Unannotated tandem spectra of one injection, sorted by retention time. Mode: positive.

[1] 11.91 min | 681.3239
465.2268: 0.116
503.2460: 0.217
549.2855: 0.195
550.2866: 0.084
593.2755: 0.458
594.2788: 0.198
595.2844: 0.089
677.4937: 0.198
678.4980: 0.146
681.3290: 1.000

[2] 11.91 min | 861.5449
163.1105: 0.390
415.1745: 0.739
416.1787: 0.292
471.2378: 0.642
527.3007: 1.000
528.3031: 0.435
693.3620: 0.550
694.3603: 0.394
749.4294: 0.509
750.4305: 0.336

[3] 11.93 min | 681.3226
465.2291: 0.112
503.2412: 0.202
504.2422: 0.112
549.2849: 0.339
550.2886: 0.228
593.2748: 1.000
594.2786: 0.303
677.4892: 0.114
678.4986: 0.228
681.3282: 0.750

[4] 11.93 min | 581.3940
133.0645: 0.123
147.0784: 0.083
151.1122: 0.101
185.1343: 0.105
203.1415: 0.102
204.1447: 0.109
217.1607: 0.177
219.1720: 0.086
489.3357: 0.125
581.3968: 1.000

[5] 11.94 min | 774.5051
113.0954: 0.154
277.1112: 0.131
316.1588: 0.186
332.1609: 0.131
654.4647: 0.146
661.3936: 0.148
714.4896: 0.174
771.5396: 0.142
772.4897: 0.183
774.5112: 1.000

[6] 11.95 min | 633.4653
155.0678: 0.063
381.1906: 0.038
506.2225: 0.038
561.2879: 0.064
589.2908: 0.049
618.5254: 0.038
631.3117: 0.048
631.3918: 0.042
631.4445: 0.059
633.4713: 1.000

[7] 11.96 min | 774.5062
270.1383: 0.121
277.1068: 0.085
288.1554: 0.134
306.1736: 0.093
334.1654: 0.102
519.2870: 0.086
602.3593: 0.085
714.4873: 0.157
772.4982: 0.090
774.5137: 1.000

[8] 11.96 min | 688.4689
177.0912: 0.208
187.0739: 0.263
205.0844: 0.348
223.0942: 0.271
233.0804: 0.394
251.0924: 1.000
269.1004: 0.445
519.2903: 0.309
631.4156: 0.375
688.4757: 0.718

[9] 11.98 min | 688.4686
205.0855: 0.285
215.0728: 0.209
223.0939: 0.257
233.0788: 0.466
251.0903: 1.000
252.0930: 0.208
269.1020: 0.652
628.4520: 0.347
631.4156: 0.270
688.4733: 0.862

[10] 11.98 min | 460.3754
105.0713: 0.156
158.0951: 0.335
159.0989: 0.076
176.1055: 1.000
177.1125: 0.336
326.9300: 0.082
388.3567: 0.105
415.3507: 0.105
457.3445: 0.107
460.3754: 0.234

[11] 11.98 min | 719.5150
105.0714: 0.051
119.0884: 0.082
277.2003: 0.051
425.2993: 0.117
607.3480: 0.124
633.5530: 0.065
661.4630: 0.055
715.5788: 0.078
717.5010: 0.061
719.5195: 1.000

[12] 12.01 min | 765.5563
185.0730: 0.068
288.1600: 0.068
482.3951: 0.098
485.8389: 0.073
500.3976: 0.120
501.4117: 0.106
761.5997: 0.071
763.5107: 0.151
763.5615: 0.097
765.5645: 1.000

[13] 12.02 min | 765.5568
119.0148: 0.032
184.0733: 0.030
482.3811: 0.030
500.3941: 0.039
501.3976: 0.052
761.5115: 0.035
762.4794: 0.047
762.5772: 0.048
763.5232: 0.094
765.5631: 1.000

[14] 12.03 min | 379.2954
111.1170: 0.144
197.1342: 0.109
209.1306: 0.109
229.1545: 0.113
253.1576: 0.164
268.1829: 0.218
269.1936: 0.106
377.1800: 0.139
377.3226: 0.098
379.2994: 1.000

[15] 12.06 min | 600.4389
151.0754: 0.278
161.0587: 0.405
179.0674: 0.386
189.0541: 0.388
207.0636: 0.556
225.0752: 1.000
411.2765: 0.287
433.2556: 0.468
493.2807: 0.241
545.3878: 0.347

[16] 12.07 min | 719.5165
143.0826: 0.027
357.2775: 0.047
359.2524: 0.024
463.3205: 0.029
464.3203: 0.038
688.5005: 0.041
691.4916: 0.027
716.4819: 0.027
717.4796: 0.033
719.5203: 1.000

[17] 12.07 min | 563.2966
283.2069: 0.070
435.2564: 0.080
447.2172: 0.154
475.3504: 0.068
535.2745: 0.117
535.3019: 0.114
536.2745: 0.066
560.4337: 0.080
561.3972: 0.128
563.3004: 1.000

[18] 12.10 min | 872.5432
327.1752: 0.118
345.1835: 0.099
372.1778: 0.135
390.1914: 0.098
391.1944: 0.109
592.2733: 0.105
594.2748: 0.115
605.3984: 0.135
812.5281: 0.127
872.5490: 1.000

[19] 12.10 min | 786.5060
300.1565: 0.117
318.1699: 0.144
328.1525: 0.100
343.2246: 0.094
346.1659: 0.274
347.1747: 0.102
364.1815: 0.090
726.4898: 0.126
783.4221: 0.110
786.5113: 1.000

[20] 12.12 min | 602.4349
161.0599: 0.095
177.0882: 0.131
207.0646: 0.191
225.0746: 0.283
490.3094: 0.169
512.3220: 0.112
545.3801: 0.100
561.2845: 0.095
600.4266: 0.249
602.4387: 1.000

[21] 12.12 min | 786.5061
300.1582: 0.145
301.1511: 0.068
318.1699: 0.119
328.1544: 0.062
346.1629: 0.267
347.1659: 0.110
364.1776: 0.083
726.4917: 0.141
727.4979: 0.098
786.5142: 1.000

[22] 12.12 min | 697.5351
320.1429: 0.107
503.2480: 0.109
549.2814: 0.180
593.2767: 0.428
594.2887: 0.149
595.2817: 0.135
679.5315: 0.186
680.5317: 0.161
695.3438: 1.000
697.5398: 0.349

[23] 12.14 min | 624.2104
467.1257: 0.150
494.1521: 1.000
495.1532: 0.541
496.1554: 0.611
497.1591: 0.216
498.1655: 0.176
595.1750: 0.168
596.2178: 0.238
597.2252: 0.150
624.2151: 0.694

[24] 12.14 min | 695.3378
503.2400: 0.170
549.2867: 0.109
593.2772: 0.610
594.2817: 0.118
691.4448: 0.122
691.5114: 0.165
692.5051: 0.137
693.4659: 0.108
693.5068: 0.109
695.3451: 1.000

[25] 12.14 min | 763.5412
236.1495: 0.044
346.1630: 0.040
451.3148: 0.064
500.3965: 0.041
735.5264: 0.061
759.5803: 0.122
760.5746: 0.116
761.4548: 0.044
761.5793: 0.177
763.5481: 1.000

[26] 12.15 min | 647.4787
150.8349: 0.078
157.1016: 0.059
230.1064: 0.059
283.1710: 0.096
364.0653: 0.079
365.2504: 0.078
573.3628: 0.052
644.9122: 0.080
645.4660: 0.106
647.4816: 1.000

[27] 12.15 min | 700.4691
256.1295: 0.138
302.1366: 0.135
320.1463: 0.250
321.1523: 0.144
503.2377: 0.131
528.3255: 0.154
529.3278: 0.130
595.3032: 0.134
640.4492: 0.159
700.4760: 1.000

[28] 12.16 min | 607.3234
225.0770: 0.159
461.2310: 0.287
533.2471: 0.134
545.3807: 0.152
561.2853: 1.000
562.2872: 0.623
604.3856: 0.136
604.4534: 0.162
605.4012: 0.440
607.3268: 0.920

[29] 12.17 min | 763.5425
184.0704: 0.036
300.1646: 0.028
451.3181: 0.070
452.3252: 0.030
633.3112: 0.031
735.5375: 0.029
759.5751: 0.037
760.5773: 0.080
761.5767: 0.046
763.5464: 1.000

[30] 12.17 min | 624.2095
493.1097: 0.110
494.1510: 1.000
495.1528: 0.203
496.1513: 0.385
497.1552: 0.200
498.1586: 0.115
510.1286: 0.099
522.1483: 0.115
596.2134: 0.211
624.2126: 0.855

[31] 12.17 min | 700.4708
228.1398: 0.099
246.1483: 0.096
256.1295: 0.084
302.1357: 0.098
320.1481: 0.334
321.1473: 0.090
528.3264: 0.107
640.4562: 0.187
641.4614: 0.107
700.4741: 1.000

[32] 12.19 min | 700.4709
256.1341: 0.073
292.1517: 0.060
302.1384: 0.074
320.1484: 0.240
321.1524: 0.058
528.3277: 0.133
529.3327: 0.069
640.4522: 0.115
641.4547: 0.064
700.4750: 1.000

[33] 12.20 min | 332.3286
119.0300: 0.142
240.2718: 0.106
332.3321: 1.000

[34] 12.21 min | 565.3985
133.0649: 0.488
159.1157: 0.154
163.1097: 0.148
189.1283: 0.140
195.1177: 0.137
203.1445: 0.354
435.2553: 0.179
535.2745: 0.205
563.3008: 1.000
565.4021: 0.217

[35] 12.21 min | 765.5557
206.1389: 0.064
236.1515: 0.069
345.2176: 0.082
388.2432: 0.089
451.3217: 0.116
500.4054: 0.081
762.5193: 0.068
762.5931: 0.075
763.5446: 0.637
765.5607: 1.000

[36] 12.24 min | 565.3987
133.0645: 0.695
133.0991: 0.140
139.1104: 0.152
145.0997: 0.357
203.1433: 0.856
204.1490: 0.169
363.2690: 0.181
563.3015: 1.000
563.4171: 0.146
565.3986: 0.413

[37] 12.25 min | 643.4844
343.2219: 0.196
363.2533: 0.242
383.2064: 0.215
384.2104: 0.203
640.4832: 0.249
640.5671: 0.215
641.2452: 0.208
641.3397: 0.256
641.4698: 1.000
643.4867: 0.665

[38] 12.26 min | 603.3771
134.0694: 0.038
177.0881: 0.090
178.0927: 0.027
261.1477: 0.041
262.1444: 0.030
273.1456: 0.047
311.1627: 0.056
312.1739: 0.029
511.3209: 0.075
603.3818: 1.000

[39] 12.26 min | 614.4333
169.0999: 0.071
185.1276: 0.115
359.2234: 0.089
372.1769: 0.073
390.1855: 0.123
502.3144: 0.137
503.3130: 0.125
535.0968: 0.070
611.4554: 0.083
614.4370: 1.000

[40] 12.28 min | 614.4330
135.1171: 0.039
145.1018: 0.039
146.1145: 0.036
339.2058: 0.034
359.2255: 0.039
390.1916: 0.131
391.1917: 0.031
502.3132: 0.237
503.3188: 0.093
614.4398: 1.000

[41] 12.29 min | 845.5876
187.1328: 0.084
291.1974: 0.073
300.2835: 0.077
506.3086: 0.096
566.2866: 0.171
567.2913: 0.320
568.2959: 0.182
614.4478: 0.085
841.6349: 0.087
845.5985: 1.000

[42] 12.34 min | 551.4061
132.1030: 0.120
138.0992: 0.110
173.1301: 0.107
203.1493: 0.076
447.2120: 0.087
548.2783: 0.122
548.4166: 0.081
549.2776: 0.217
549.4041: 0.178
551.4099: 1.000

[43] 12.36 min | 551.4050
119.0820: 0.229
183.1221: 0.168
185.1299: 0.191
222.1483: 0.157
270.0947: 0.186
298.3466: 0.188
535.4521: 0.129
549.3939: 0.242
549.4883: 0.170
551.4098: 1.000

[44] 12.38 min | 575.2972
459.2170: 0.106
474.2383: 0.138
475.2424: 0.100
529.2570: 0.075
547.3054: 0.169
572.3788: 0.081
572.4257: 0.115
573.3947: 0.127
573.4340: 0.131
575.2989: 1.000

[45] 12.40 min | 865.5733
357.2749: 0.075
377.3413: 0.075
430.1843: 0.076
529.2829: 0.086
531.6929: 0.078
592.2620: 0.104
593.2803: 0.180
621.4302: 0.086
863.5620: 0.522
865.5800: 1.000

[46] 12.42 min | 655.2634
481.1819: 0.093
494.1858: 0.091
559.2709: 0.175
560.2773: 0.101
595.2461: 0.681
596.2491: 0.270
597.2458: 0.283
620.3010: 0.125
627.2502: 0.095
655.2677: 1.000

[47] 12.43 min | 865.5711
146.1160: 0.060
191.1121: 0.050
427.9759: 0.053
529.2747: 0.061
530.2841: 0.056
533.2496: 0.110
592.2696: 0.060
593.2756: 0.106
863.5660: 0.266
865.5772: 1.000

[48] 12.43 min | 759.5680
428.3546: 0.073
473.2865: 0.079
647.4526: 0.165
648.4492: 0.124
663.4643: 0.079
755.5975: 0.077
756.5344: 0.083
757.4762: 0.083
757.5441: 0.535
759.5695: 1.000

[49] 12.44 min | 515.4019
175.0478: 0.027
193.1198: 0.620
194.1235: 0.103
237.1101: 0.595
238.1108: 0.065
416.2896: 0.032
504.2918: 0.027
513.4094: 0.027
515.4066: 1.000

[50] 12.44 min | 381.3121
123.1184: 0.058
155.0843: 0.049
171.1141: 0.047
183.1181: 0.070
197.1307: 0.066
198.1405: 0.055
215.1413: 0.067
253.1603: 0.052
295.2358: 0.047
381.3143: 1.000

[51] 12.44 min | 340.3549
240.2344: 0.087
256.2614: 0.104
257.2669: 0.052
333.1997: 0.046
338.3340: 0.126
340.3555: 1.000

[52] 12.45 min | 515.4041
193.1204: 0.668
194.1224: 0.079
237.1097: 0.519
238.1130: 0.066
515.4076: 1.000

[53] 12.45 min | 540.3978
147.0807: 0.139
163.1131: 0.114
207.1158: 0.086
215.1233: 0.104
229.1070: 0.089
284.1620: 0.838
285.1672: 0.131
537.3979: 0.097
538.4833: 0.121
540.4019: 1.000

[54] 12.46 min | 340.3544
303.2985: 0.070
321.3174: 0.089
338.1746: 0.064
338.2285: 0.042
338.3380: 0.097
340.3582: 1.000

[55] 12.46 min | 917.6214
333.0982: 0.113
565.2383: 0.152
579.2602: 0.151
639.2779: 0.139
858.6047: 0.099
914.5939: 0.157
914.6705: 0.192
915.6121: 0.110
915.6793: 0.173
917.6281: 1.000

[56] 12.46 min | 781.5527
237.2239: 0.089
278.1460: 0.089
283.2742: 0.091
300.0597: 0.110
362.2203: 0.081
385.2853: 0.081
515.4056: 0.120
778.5093: 0.102
779.5229: 0.172
781.5575: 1.000

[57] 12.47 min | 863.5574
119.0844: 0.025
155.1449: 0.026
317.1707: 0.037
357.2754: 0.057
358.2832: 0.024
602.0237: 0.025
723.4354: 0.047
860.6562: 0.035
861.6027: 0.027
863.5647: 1.000

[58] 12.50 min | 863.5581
291.1536: 0.027
314.2856: 0.033
317.1784: 0.029
357.2797: 0.058
369.2908: 0.029
433.2792: 0.032
443.2759: 0.027
860.7093: 0.027
861.6472: 0.031
863.5653: 1.000

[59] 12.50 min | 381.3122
121.0638: 0.589
122.0668: 0.168
135.0783: 0.115
147.0819: 0.152
157.1071: 0.119
161.0962: 0.115
173.0972: 0.120
175.1155: 0.154
243.1698: 0.151
381.3146: 1.000

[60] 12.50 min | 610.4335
157.1024: 0.216
159.1158: 0.178
171.1172: 0.232
199.1474: 0.160
321.2396: 0.136
458.3587: 0.160
518.3721: 0.150
519.3785: 0.273
607.4540: 0.253
610.4395: 1.000

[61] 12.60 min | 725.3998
105.0705: 0.136
534.2610: 0.088
535.2710: 0.726
536.2768: 0.182
537.2720: 0.101
721.5325: 0.170
722.5289: 0.225
723.3906: 0.318
723.5486: 0.311
725.4065: 1.000

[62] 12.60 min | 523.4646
135.1193: 0.086
298.3612: 0.055
312.2903: 0.109
504.6091: 0.074
521.2855: 0.049
521.3972: 0.126
523.4683: 1.000

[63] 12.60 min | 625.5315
147.1187: 0.063
199.1658: 0.064
219.1063: 0.061
239.1760: 0.063
261.1461: 0.060
537.2037: 0.077
622.6434: 0.080
623.4058: 0.075
623.4604: 0.157
625.5363: 1.000

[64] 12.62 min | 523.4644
162.0449: 0.058
312.2914: 0.071
508.5372: 0.039
521.2283: 0.054
523.4703: 1.000

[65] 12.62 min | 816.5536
277.1068: 0.258
287.0914: 0.129
305.1005: 0.259
323.1118: 0.231
699.4735: 0.119
756.5277: 0.206
757.5331: 0.174
759.4990: 0.170
814.5497: 0.263
816.5604: 1.000

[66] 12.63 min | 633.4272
151.0772: 0.086
241.0778: 0.104
521.3190: 0.175
524.3382: 0.114
561.2895: 0.094
630.2552: 0.102
631.4390: 0.291
631.5148: 0.158
631.5568: 0.109
633.4305: 1.000

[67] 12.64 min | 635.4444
356.2341: 0.068
357.2403: 0.080
411.2048: 0.074
521.2992: 0.096
523.3184: 0.187
577.4220: 0.083
632.5612: 0.065
633.4338: 0.506
633.5332: 0.087
635.4515: 1.000

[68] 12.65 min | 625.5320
109.1036: 0.071
147.0824: 0.078
169.0998: 0.072
275.1950: 0.073
340.3601: 0.084
355.2364: 0.068
622.4517: 0.113
622.5536: 0.077
623.4653: 0.068
625.5355: 1.000

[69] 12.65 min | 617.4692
173.1329: 0.151
200.1074: 0.074
299.1677: 0.073
315.1960: 0.097
343.2210: 0.132
363.2482: 0.218
614.5060: 0.141
615.4570: 0.188
615.5457: 0.131
617.4762: 1.000

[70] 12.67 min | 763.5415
414.2794: 0.069
519.3737: 0.054
703.5259: 0.115
704.5292: 0.176
705.5501: 0.104
760.5852: 0.058
761.4333: 0.053
761.5184: 0.101
761.5664: 0.069
763.5473: 1.000

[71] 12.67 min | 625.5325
158.0967: 0.052
179.0357: 0.069
263.1407: 0.053
311.2958: 0.070
341.3600: 0.075
352.2401: 0.049
606.4525: 0.050
609.2425: 0.051
623.5367: 0.066
625.5370: 1.000

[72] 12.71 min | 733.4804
207.1055: 0.129
233.0808: 0.113
279.0844: 0.297
297.0977: 0.231
449.2224: 0.120
561.3404: 0.147
673.4645: 0.277
730.5274: 0.178
731.5303: 0.088
733.4857: 1.000

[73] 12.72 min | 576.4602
105.0004: 0.242
107.0059: 0.080
111.1160: 0.095
274.1919: 0.078
291.1987: 0.078
292.2080: 0.092
345.2077: 0.149
531.4062: 1.000
532.4102: 0.525
533.4109: 0.100

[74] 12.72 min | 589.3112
140.0484: 0.069
461.2643: 0.073
473.2339: 0.113
487.2401: 0.159
543.2637: 0.077
560.2750: 0.073
561.3030: 0.121
562.3206: 0.081
587.4196: 0.170
589.3175: 1.000

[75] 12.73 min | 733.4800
207.1010: 0.095
279.0898: 0.193
280.0903: 0.083
297.0956: 0.122
561.3380: 0.104
621.3596: 0.125
673.4650: 0.190
730.5234: 0.157
731.5144: 0.106
733.4875: 1.000

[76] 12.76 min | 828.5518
284.1658: 0.141
288.1665: 0.129
374.1635: 0.151
552.2702: 0.130
611.3905: 0.261
612.3950: 0.215
768.5440: 0.188
825.5864: 0.390
826.5934: 0.245
828.5614: 1.000

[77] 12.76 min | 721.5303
134.0833: 0.071
188.0482: 0.052
229.1128: 0.057
247.1381: 0.066
519.4444: 0.057
553.3807: 0.084
554.3940: 0.058
718.5305: 0.060
719.5103: 0.100
721.5367: 1.000

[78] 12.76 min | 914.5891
333.0980: 0.220
418.1915: 0.262
565.2505: 0.257
579.2563: 0.491
607.2595: 0.250
639.2791: 0.319
745.4722: 0.365
855.5873: 0.222
885.5472: 0.249
914.5945: 1.000

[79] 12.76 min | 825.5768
193.0832: 0.224
307.1501: 0.254
356.1526: 0.260
374.1573: 0.337
611.3943: 0.738
612.4017: 0.326
716.4431: 0.232
768.5320: 0.288
823.5463: 0.269
825.5856: 1.000

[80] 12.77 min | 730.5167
233.0810: 0.461
251.0919: 0.370
261.0754: 0.417
279.0862: 1.000
280.0883: 0.438
297.0942: 0.651
561.3378: 0.374
673.4667: 0.391
728.5024: 0.554
730.5253: 0.985

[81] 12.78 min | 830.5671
295.1168: 0.131
334.1643: 0.162
335.1728: 0.123
374.1599: 0.228
658.4318: 0.171
768.5316: 0.170
770.5512: 0.166
826.5786: 0.132
828.5571: 0.667
830.5706: 1.000

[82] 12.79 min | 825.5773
307.1531: 0.439
332.1503: 0.256
374.1617: 0.396
441.2962: 0.385
611.3909: 0.918
612.3969: 0.473
656.4092: 0.267
768.5346: 0.269
823.5497: 0.260
825.5863: 1.000

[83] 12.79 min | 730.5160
261.0775: 0.167
279.0865: 0.596
297.0939: 0.273
417.3031: 0.193
477.3183: 0.210
561.3423: 0.354
673.4662: 0.253
674.4804: 0.181
728.5104: 0.318
730.5204: 1.000

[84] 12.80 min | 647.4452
193.0482: 0.037
211.0618: 0.066
229.0692: 0.046
423.2009: 0.069
424.1966: 0.040
475.3014: 0.048
535.3264: 0.195
536.3301: 0.083
645.4927: 0.050
647.4508: 1.000

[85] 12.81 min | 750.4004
693.3480: 0.049
709.3806: 1.000
710.3845: 0.532
711.3806: 0.627
712.3822: 0.182
713.3864: 0.054

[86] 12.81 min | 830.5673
270.1481: 0.105
277.1087: 0.158
288.1605: 0.107
306.1667: 0.099
332.1508: 0.133
334.1656: 0.148
374.1598: 0.163
768.5411: 0.112
828.5602: 0.557
830.5698: 1.000

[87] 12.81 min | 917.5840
321.1319: 0.397
579.2595: 1.000
580.2670: 0.548
607.2496: 0.524
639.2836: 0.455
640.2974: 0.401
886.5505: 0.425
914.5928: 0.442
915.5900: 0.647
915.6234: 0.829

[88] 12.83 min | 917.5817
351.1141: 0.484
360.1805: 0.520
565.2369: 0.730
566.2485: 0.537
579.2601: 1.000
607.2505: 0.437
640.2835: 0.383
885.5433: 0.433
914.5947: 0.637
915.6092: 0.517

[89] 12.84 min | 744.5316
251.0946: 0.123
269.1010: 0.076
290.1384: 0.081
518.2787: 0.068
520.2914: 0.072
575.3522: 0.076
632.4097: 0.091
709.3771: 1.000
742.5256: 0.394
744.5394: 0.397

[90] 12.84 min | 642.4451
163.0750: 0.304
181.0436: 0.431
207.0649: 0.291
235.0599: 0.254
253.0690: 0.386
383.2091: 0.468
495.3283: 0.259
535.3256: 0.569
640.4169: 0.209
642.4460: 1.000

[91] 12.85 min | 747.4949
709.3804: 1.000
710.3831: 0.387
711.3806: 0.302
744.5388: 0.046
747.5008: 0.098

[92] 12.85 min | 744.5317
251.0906: 0.298
269.0990: 0.061
575.3497: 0.100
576.3532: 0.071
632.4144: 0.092
635.3647: 0.114
709.3788: 1.000
709.4631: 0.064
742.5248: 0.245
744.5370: 0.361

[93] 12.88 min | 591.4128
145.1089: 0.049
292.3057: 0.079
338.2209: 0.045
353.2121: 0.044
485.3390: 0.079
499.3582: 0.040
576.5718: 0.052
588.5018: 0.045
589.4067: 0.118
591.4153: 1.000

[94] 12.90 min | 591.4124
143.0854: 0.019
149.1349: 0.021
185.1146: 0.017
219.1061: 0.026
339.1943: 0.021
485.3853: 0.016
499.3539: 0.038
589.3923: 0.107
589.5102: 0.027
591.4166: 1.000

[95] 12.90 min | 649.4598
213.0739: 0.155
291.1156: 0.097
347.1742: 0.131
423.2017: 0.098
535.3228: 0.120
537.3411: 0.145
589.4428: 0.136
590.4485: 0.097
647.4505: 1.000
649.4638: 0.997

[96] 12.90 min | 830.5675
277.1040: 0.194
295.1147: 0.124
334.1642: 0.281
551.2660: 0.173
552.2838: 0.138
719.4575: 0.152
770.5479: 0.227
827.5992: 0.122
828.5620: 0.270
830.5727: 1.000

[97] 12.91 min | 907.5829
529.2759: 0.090
572.3926: 0.086
799.5350: 0.075
847.5681: 0.467
848.5687: 0.081
849.5833: 0.187
850.5791: 0.092
903.5857: 0.073
904.5938: 0.067
907.5934: 1.000

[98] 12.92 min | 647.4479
147.1178: 0.135
213.0745: 0.229
347.1754: 0.309
391.2784: 0.094
423.2044: 0.116
441.2899: 0.103
535.3289: 0.138
644.4907: 0.100
645.4869: 0.240
647.4536: 1.000

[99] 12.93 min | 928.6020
326.1763: 0.128
344.1823: 0.111
345.1895: 0.134
390.1954: 0.173
608.2593: 0.107
809.5899: 0.112
814.5388: 0.101
869.5929: 0.191
926.6478: 0.104
928.6112: 1.000

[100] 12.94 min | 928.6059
323.1141: 0.181
326.1717: 0.224
344.1855: 0.128
372.1802: 0.205
390.1886: 0.174
607.2951: 0.157
868.5854: 0.181
869.6163: 0.136
926.6693: 0.176
928.6136: 1.000

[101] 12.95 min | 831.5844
259.0925: 0.492
277.1057: 0.460
295.1148: 0.835
535.2661: 0.835
551.2556: 0.594
552.2616: 0.460
719.4754: 1.000
770.5525: 0.556
828.5700: 0.877
829.5633: 0.984

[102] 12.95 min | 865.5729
533.2551: 0.533
592.2686: 0.458
593.2773: 1.000
594.2781: 0.042

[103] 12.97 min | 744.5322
205.0850: 0.126
233.0793: 0.179
251.0922: 0.521
269.1036: 0.401
575.3548: 0.144
632.4082: 0.142
684.5155: 0.217
687.4820: 0.186
709.3799: 1.000
744.5374: 0.727

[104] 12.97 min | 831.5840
233.1160: 0.130
277.1052: 0.251
295.1148: 0.116
334.1622: 0.282
658.4176: 0.107
719.4688: 0.134
770.5463: 0.113
771.5724: 0.112
829.5995: 0.547
831.5937: 1.000

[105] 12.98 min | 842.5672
272.1678: 0.101
301.1655: 0.132
318.1773: 0.126
346.1633: 0.320
365.1920: 0.105
567.2925: 0.182
670.4292: 0.111
783.5674: 0.103
839.5076: 0.102
842.5724: 1.000

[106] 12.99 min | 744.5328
251.0920: 0.262
262.1418: 0.098
269.1019: 0.075
308.1458: 0.057
572.3915: 0.083
632.4221: 0.084
684.5121: 0.126
709.3819: 0.576
742.5264: 0.118
744.5392: 1.000

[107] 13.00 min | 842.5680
318.1715: 0.084
328.1557: 0.068
346.1641: 0.231
347.1683: 0.077
364.1768: 0.083
365.1786: 0.064
670.4278: 0.105
782.5562: 0.099
783.5542: 0.073
842.5741: 1.000

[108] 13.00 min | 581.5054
159.1189: 0.074
165.0972: 0.073
166.1364: 0.076
282.2833: 0.072
296.2364: 0.076
325.3937: 0.071
400.2688: 0.118
578.4495: 0.171
579.4416: 0.087
581.5112: 1.000

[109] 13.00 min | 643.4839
193.0562: 0.112
363.2472: 0.130
461.2309: 0.208
462.2387: 0.178
527.1213: 0.136
562.2913: 0.344
563.2932: 0.111
641.2119: 1.000
641.4689: 0.126
643.4896: 0.376

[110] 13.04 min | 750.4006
251.0897: 0.253
693.3458: 0.057
709.3792: 1.000
710.3828: 0.507
711.3787: 0.553
712.3811: 0.254
747.5002: 0.268
747.5461: 0.196
748.5033: 0.215
748.5464: 0.208

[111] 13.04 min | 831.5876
225.0859: 0.074
277.1046: 0.079
285.1021: 0.096
607.3472: 0.109
662.4550: 0.073
719.4618: 0.154
720.4714: 0.091
773.5251: 0.072
829.5743: 0.081
831.5933: 1.000

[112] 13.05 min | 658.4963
161.0578: 0.186
179.0699: 0.204
207.0639: 0.252
225.0762: 1.000
437.2122: 0.186
489.3195: 0.337
549.3413: 0.236
601.4437: 0.394
656.4872: 0.205
658.4985: 0.482

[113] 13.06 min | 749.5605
205.0847: 0.122
233.0821: 0.199
251.0926: 0.419
709.3803: 1.000
710.3834: 0.642
711.3788: 0.580
712.3861: 0.171
747.5044: 0.474
747.5484: 0.364
749.5660: 0.877

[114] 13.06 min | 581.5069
133.1010: 0.067
145.1012: 0.078
159.1164: 0.056
171.1255: 0.053
173.1313: 0.053
185.1300: 0.053
195.1198: 0.059
205.1623: 0.054
488.3597: 0.150
581.5115: 1.000

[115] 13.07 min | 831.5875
267.0884: 0.106
277.1052: 0.129
295.1187: 0.125
334.1646: 0.066
607.3370: 0.079
719.4677: 0.178
720.4720: 0.104
827.5072: 0.080
829.5823: 0.104
831.5948: 1.000

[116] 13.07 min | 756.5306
274.1389: 0.091
292.1559: 0.120
302.1411: 0.096
320.1488: 0.234
472.2669: 0.107
584.3932: 0.108
711.3785: 0.190
712.3870: 0.271
713.3904: 0.109
756.5391: 1.000

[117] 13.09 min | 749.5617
251.0914: 0.070
320.1493: 0.037
357.2785: 0.041
413.2638: 0.031
709.3800: 0.380
710.3835: 0.186
711.3788: 0.229
712.3839: 0.044
747.5531: 0.775
749.5667: 1.000

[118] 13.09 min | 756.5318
274.1426: 0.090
302.1356: 0.095
320.1498: 0.300
472.2672: 0.078
584.3884: 0.097
644.4163: 0.093
696.5131: 0.124
697.5198: 0.116
712.3787: 0.068
756.5381: 1.000

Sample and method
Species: Cyanobacteria
MS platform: maXis
Preparation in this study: Crude extracts of field-collected cyanobacteria analysed by LC-MS/MS on a Bruker maXis instrument.
Method: maXis LC-MS/MS
Material: field-collected marine cyanobacteria crude extract
Dataset: Marine Cyanobacteria of Panamanian and Red Sea Origin
